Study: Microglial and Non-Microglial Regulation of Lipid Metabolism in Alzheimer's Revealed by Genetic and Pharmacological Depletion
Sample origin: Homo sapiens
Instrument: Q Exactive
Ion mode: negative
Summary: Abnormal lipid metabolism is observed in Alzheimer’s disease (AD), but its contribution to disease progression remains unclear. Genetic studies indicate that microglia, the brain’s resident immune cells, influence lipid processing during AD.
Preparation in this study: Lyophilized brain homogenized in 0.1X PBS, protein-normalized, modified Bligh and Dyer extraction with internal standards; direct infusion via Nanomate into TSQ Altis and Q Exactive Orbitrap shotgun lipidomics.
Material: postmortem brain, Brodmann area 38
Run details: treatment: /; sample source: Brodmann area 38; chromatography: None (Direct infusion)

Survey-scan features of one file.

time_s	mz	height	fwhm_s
2	581.510	1.4e5	3
2	582.137	8.3e4	4
2	603.471	6.1e4	4
2	603.407	5.9e4	3
2	589.391	5.0e4	3
2	590.150	6.7e4	14
5	904.645	6.9e4	5
5	559.948	6.2e4	10
5	819.484	1.4e5	25
5	599.523	9.8e4	6
5	810.554	6.2e4	5
5	659.941	5.8e4	6
5	702.509	5.3e4	3
5	678.398	5.1e4	6
6	786.559	7.6e4	6
7	748.481	9.8e4	6
7	842.926	4.6e4	4
8	818.481	2.7e5	23
8	627.554	8.3e4	7
8	820.477	7.5e4	8
11	795.543	2.6e5	77
11	749.473	4.6e4	4
12	976.776	6.2e4	4
12	823.575	5.5e4	14
12	817.528	5.2e4	9
14	810.556	6.8e4	12
14	760.981	5.9e4	4
14	834.480	5.2e4	8
14	780.524	5.1e4	10
14	625.249	4.6e4	16
17	832.507	2.3e5	16
17	557.058	2.3e5	16
17	564.339	1.8e5	16
17	974.779	1.5e5	32
17	712.982	1.1e5	9
17	720.512	8.3e4	32
17	793.551	8.1e4	10
17	763.503	7.9e4	3
17	620.915	7.6e4	12
17	617.366	6.8e4	8
